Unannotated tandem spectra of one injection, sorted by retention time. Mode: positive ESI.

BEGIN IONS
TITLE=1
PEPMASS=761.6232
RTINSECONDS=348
184.073 25
703.575 100
761.622 21
END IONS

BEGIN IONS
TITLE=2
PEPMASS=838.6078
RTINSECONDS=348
184.073 11
780.554 100
838.602 22
END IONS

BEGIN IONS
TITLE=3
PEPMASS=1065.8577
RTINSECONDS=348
184.073 13
542.483 7
666.484 16
685.572 1
703.575 100
704.581 9
725.555 76
726.549 8
726.569 3
1065.846 29
END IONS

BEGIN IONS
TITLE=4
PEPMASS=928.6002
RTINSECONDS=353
184.070 4
293.217 1
341.310 2
616.187 2
625.521 2
651.533 100
756.544 3
815.357 1
840.564 7
868.558 2
893.637 1
911.515 1
911.551 15
911.583 8
928.602 25
END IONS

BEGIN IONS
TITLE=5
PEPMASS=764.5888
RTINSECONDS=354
184.074 98
337.275 7
526.331 3
623.502 100
706.538 93
END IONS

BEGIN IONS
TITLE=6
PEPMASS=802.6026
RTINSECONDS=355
184.073 31
185.077 2
203.144 2
219.174 90
220.177 42
619.466 7
729.466 2
743.458 8
744.551 100
785.530 19
END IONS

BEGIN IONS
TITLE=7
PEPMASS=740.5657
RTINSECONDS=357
184.074 32
557.510 2
599.503 100
681.500 4
729.586 2
END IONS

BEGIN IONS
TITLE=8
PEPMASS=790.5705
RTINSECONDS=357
184.074 19
369.353 17
404.390 7
605.544 3
627.537 2
628.540 1
732.555 100
790.580 45
END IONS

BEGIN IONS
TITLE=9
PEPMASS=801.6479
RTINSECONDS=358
184.074 19
203.143 2
219.175 100
615.882 1
618.526 1
728.471 2
742.519 4
758.017 3
784.481 2
784.526 15
801.640 52
END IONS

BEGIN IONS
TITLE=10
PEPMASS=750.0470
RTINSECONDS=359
184.073 7
476.307 2
476.318 2
478.302 1
478.332 2
528.496 7
549.490 5
621.917 2
622.931 7
666.277 2
690.239 3
708.442 2
728.587 4
733.559 3
750.044 100
END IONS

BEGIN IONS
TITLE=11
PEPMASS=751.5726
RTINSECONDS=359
478.332 1
546.524 1
568.505 14
692.495 24
751.568 100
END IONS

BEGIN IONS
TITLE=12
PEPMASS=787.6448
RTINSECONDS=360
184.073 71
186.073 5
604.478 19
668.494 6
689.453 5
727.572 33
728.464 24
728.491 11
729.590 100
729.618 20
731.523 6
732.574 6
733.562 5
770.454 6
770.583 6
END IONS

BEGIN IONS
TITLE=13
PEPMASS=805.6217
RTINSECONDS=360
125.001 1
146.983 2
184.073 39
413.269 2
414.282 1
600.506 1
621.484 4
622.485 13
645.482 2
732.542 1
732.572 3
745.475 3
746.481 17
769.474 2
782.569 13
787.607 1
805.611 100
END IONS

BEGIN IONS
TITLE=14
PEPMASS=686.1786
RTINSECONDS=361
207.032 7
209.014 1
221.087 1
223.065 11
267.000 11
281.052 27
297.083 11
341.025 3
355.072 80
369.928 2
371.102 57
373.080 6
429.091 17
447.100 1
669.146 4
686.182 100
END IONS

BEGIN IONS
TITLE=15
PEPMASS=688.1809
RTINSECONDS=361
207.034 5
223.065 9
224.062 4
266.996 6
268.994 6
281.045 9
282.056 8
283.052 12
297.082 6
298.078 3
299.083 5
343.019 4
355.068 32
356.072 16
357.069 40
371.104 25
372.107 7
373.087 7
373.102 22
430.107 3
431.081 5
503.311 5
529.515 4
546.525 2
547.512 5
547.533 3
671.144 7
688.182 100
END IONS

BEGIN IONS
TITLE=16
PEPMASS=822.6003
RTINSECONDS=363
184.073 16
185.077 1
603.536 1
734.546 1
740.584 2
763.467 1
764.559 30
805.546 1
806.562 6
815.564 2
816.549 1
816.572 1
822.592 100
END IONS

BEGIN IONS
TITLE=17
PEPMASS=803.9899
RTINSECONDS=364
86.099 3
123.090 3
184.074 100
185.076 14
219.179 3
220.175 3
502.317 2
603.547 3
621.486 17
744.483 1
745.495 9
782.571 79
783.574 88
784.582 48
786.536 2
END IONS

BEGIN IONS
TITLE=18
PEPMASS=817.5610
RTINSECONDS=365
184.073 33
185.076 4
550.333 1
621.491 1
628.538 5
634.491 3
645.487 7
717.593 4
734.562 2
758.482 4
758.569 7
759.575 100
769.476 9
770.491 1
782.565 1
783.553 1
804.541 2
805.548 2
805.585 1
806.570 47
807.564 4
807.591 4
808.574 4
809.584 5
810.589 2
END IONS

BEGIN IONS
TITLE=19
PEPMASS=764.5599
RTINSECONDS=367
184.073 15
339.292 1
579.531 1
623.503 27
764.555 100
END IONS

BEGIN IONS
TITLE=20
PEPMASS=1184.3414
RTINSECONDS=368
184.074 3
621.462 2
621.488 6
745.481 13
745.516 1
746.453 3
758.552 4
758.590 2
759.552 1
759.575 1
766.581 1
780.534 2
782.570 78
783.563 4
783.585 6
792.560 5
804.544 100
805.530 3
805.544 2
805.578 10
828.580 2
1184.325 32
1184.356 14
END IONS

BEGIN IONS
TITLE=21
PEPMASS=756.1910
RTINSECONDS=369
124.998 4
126.002 2
184.073 100
185.077 5
END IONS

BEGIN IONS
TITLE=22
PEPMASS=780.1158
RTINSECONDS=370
146.981 3
184.074 43
185.076 5
575.500 7
597.485 26
721.475 34
758.570 61
759.570 100
760.575 57
761.574 2
END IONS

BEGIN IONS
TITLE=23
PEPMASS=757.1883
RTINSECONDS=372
125.001 3
184.073 100
185.079 11
186.075 2
496.336 5
575.499 4
732.527 3
755.131 3
755.543 3
END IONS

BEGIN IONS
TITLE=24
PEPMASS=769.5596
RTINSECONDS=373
146.981 1
184.073 28
185.076 2
502.330 2
575.502 3
597.485 11
598.492 1
721.478 15
722.479 2
758.569 100
759.573 14
760.575 4
761.578 3
762.580 2
END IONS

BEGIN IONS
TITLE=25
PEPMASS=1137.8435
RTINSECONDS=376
184.074 9
732.605 1
747.572 2
758.568 100
758.612 4
759.571 44
759.625 1
760.569 2
760.588 3
784.596 9
785.583 4
785.613 4
786.607 2
808.581 3
1137.832 11
END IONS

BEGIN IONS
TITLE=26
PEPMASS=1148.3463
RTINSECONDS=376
184.071 11
597.495 8
692.561 13
693.547 4
693.592 4
721.468 13
721.494 5
727.595 4
731.574 9
746.572 9
746.601 3
747.574 8
758.570 100
759.561 15
780.545 90
780.597 4
781.539 6
784.559 7
784.584 15
784.606 10
785.550 3
785.578 8
786.569 2
806.573 4
807.570 3
808.605 5
1131.736 5
1148.338 24
END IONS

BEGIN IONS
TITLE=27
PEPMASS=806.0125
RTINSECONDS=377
125.002 1
146.984 4
184.074 71
185.076 4
465.239 1
579.540 3
601.517 11
622.493 3
623.500 41
625.506 1
747.490 42
747.573 5
748.498 1
759.578 4
760.578 2
783.082 2
784.582 59
785.584 100
786.591 52
803.995 4
END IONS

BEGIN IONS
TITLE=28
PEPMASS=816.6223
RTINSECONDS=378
184.073 32
526.332 1
630.558 1
631.557 8
675.534 1
758.569 100
784.577 2
808.581 7
END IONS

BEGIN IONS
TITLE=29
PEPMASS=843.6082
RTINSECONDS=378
184.073 13
185.076 2
784.582 8
785.586 100
END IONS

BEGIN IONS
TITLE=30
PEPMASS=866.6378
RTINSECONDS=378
184.073 11
605.551 3
606.555 20
783.570 2
808.583 100
866.633 20
END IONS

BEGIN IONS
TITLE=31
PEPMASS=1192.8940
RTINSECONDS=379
184.073 9
746.583 2
758.571 22
759.558 8
780.549 2
781.613 2
782.568 15
783.560 5
783.594 2
784.586 100
784.642 1
785.588 28
786.599 5
790.572 3
791.568 2
792.583 1
806.563 2
808.588 23
809.586 13
820.604 2
834.596 2
1192.908 2
END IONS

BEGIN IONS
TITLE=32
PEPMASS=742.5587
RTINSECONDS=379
184.073 4
313.275 4
314.277 6
315.281 2
599.500 10
600.507 15
601.509 100
END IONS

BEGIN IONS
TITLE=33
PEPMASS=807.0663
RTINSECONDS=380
146.982 10
184.073 100
185.076 7
491.262 4
601.519 18
602.519 8
623.502 73
624.505 44
747.492 67
748.497 52
784.582 19
785.585 10
786.582 7
786.609 7
787.587 13
805.552 5
807.062 24
END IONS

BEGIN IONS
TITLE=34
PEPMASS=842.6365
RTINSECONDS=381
184.073 13
657.572 1
784.584 100
842.633 26
END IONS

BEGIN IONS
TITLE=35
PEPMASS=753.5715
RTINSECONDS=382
328.297 2
570.520 1
579.534 15
580.536 17
581.539 100
694.520 2
END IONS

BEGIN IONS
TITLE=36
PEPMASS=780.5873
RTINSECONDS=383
146.982 3
184.073 100
185.076 4
575.496 7
580.534 6
597.482 21
625.517 9
639.524 9
721.475 27
758.570 65
759.570 65
760.566 4
END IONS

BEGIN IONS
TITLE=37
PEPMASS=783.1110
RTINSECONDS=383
125.000 3
184.073 100
185.076 8
758.567 5
759.577 3
780.551 5
781.560 4
END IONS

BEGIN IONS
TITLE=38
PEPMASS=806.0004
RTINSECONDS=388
125.000 2
146.982 3
184.074 91
185.078 3
478.331 3
491.252 1
601.525 6
622.491 3
623.500 38
718.572 3
746.433 1
746.462 3
747.491 45
772.602 4
784.586 100
785.587 34
786.594 16
792.543 1
796.569 3
796.601 2
797.559 1
797.596 7
798.588 3
798.608 2
803.988 2
END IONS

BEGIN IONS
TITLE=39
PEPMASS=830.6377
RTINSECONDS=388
184.074 17
625.517 3
647.503 24
742.573 3
743.578 25
771.495 27
772.585 100
END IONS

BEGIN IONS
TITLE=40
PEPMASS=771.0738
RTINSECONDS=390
125.000 3
184.074 100
185.077 28
186.079 13
734.568 5
735.572 4
756.547 6
757.555 5
768.131 2
END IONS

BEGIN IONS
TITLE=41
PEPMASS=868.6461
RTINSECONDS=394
184.074 12
768.590 6
785.590 4
810.598 100
868.650 34
END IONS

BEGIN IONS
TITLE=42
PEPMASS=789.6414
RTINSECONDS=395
184.072 100
185.076 4
437.316 26
465.341 3
478.327 3
504.353 4
604.533 16
760.580 62
761.574 12
761.599 6
762.582 11
766.572 3
771.648 7
781.077 5
783.553 11
783.578 3
783.603 10
784.576 7
END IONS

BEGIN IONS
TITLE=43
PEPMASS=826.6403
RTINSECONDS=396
184.073 23
185.072 3
355.327 1
484.290 1
627.530 3
641.518 1
641.549 3
725.499 1
725.520 4
766.470 5
766.592 8
768.584 50
768.626 4
826.631 100
END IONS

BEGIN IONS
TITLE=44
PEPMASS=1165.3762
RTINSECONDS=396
184.074 9
504.347 1
760.588 100
761.591 18
762.608 2
783.564 3
784.572 4
786.601 5
808.607 2
809.601 1
810.600 52
811.610 7
811.647 1
1165.371 6
END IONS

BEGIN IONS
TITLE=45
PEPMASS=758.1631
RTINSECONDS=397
125.000 2
184.074 100
185.076 8
740.610 2
END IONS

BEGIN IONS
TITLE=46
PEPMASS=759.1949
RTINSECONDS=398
125.001 2
184.073 100
185.076 19
186.078 4
741.618 3
END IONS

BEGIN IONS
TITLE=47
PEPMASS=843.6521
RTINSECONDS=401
184.073 25
185.077 2
579.537 1
638.557 1
658.580 4
660.541 4
756.591 5
760.583 45
783.551 1
784.529 13
785.584 14
787.601 1
834.595 100
835.599 87
836.604 7
END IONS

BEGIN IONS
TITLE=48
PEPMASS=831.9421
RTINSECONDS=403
86.099 2
146.982 3
184.074 100
185.080 9
186.091 5
627.531 7
648.500 2
648.559 9
649.514 36
649.555 4
744.588 18
748.569 2
758.558 1
760.597 4
772.544 15
773.499 26
773.533 17
786.568 6
786.594 14
787.588 3
787.602 7
810.599 96
810.628 13
811.602 82
811.638 6
812.586 13
812.621 18
822.070 1
END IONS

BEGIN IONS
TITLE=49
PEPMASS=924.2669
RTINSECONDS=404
184.072 1
184.077 1
221.087 1
223.063 2
267.008 3
281.054 5
297.082 1
324.993 1
326.975 1
341.021 9
355.071 22
371.101 24
429.090 19
445.121 11
503.108 1
503.137 1
519.125 2
639.274 2
809.680 2
810.602 3
837.624 2
856.586 1
864.502 2
873.180 1
889.204 8
889.225 1
889.246 3
924.267 100
END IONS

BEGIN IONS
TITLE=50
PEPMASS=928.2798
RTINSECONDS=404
184.074 23
223.063 2
356.083 2
371.083 9
371.117 4
373.102 1
431.092 27
445.109 4
786.592 100
786.635 4
810.616 9
811.615 19
812.606 24
813.630 2
868.555 15
868.578 13
928.270 59
END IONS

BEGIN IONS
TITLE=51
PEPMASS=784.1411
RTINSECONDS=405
125.000 3
184.073 100
185.075 6
760.568 2
782.146 3
END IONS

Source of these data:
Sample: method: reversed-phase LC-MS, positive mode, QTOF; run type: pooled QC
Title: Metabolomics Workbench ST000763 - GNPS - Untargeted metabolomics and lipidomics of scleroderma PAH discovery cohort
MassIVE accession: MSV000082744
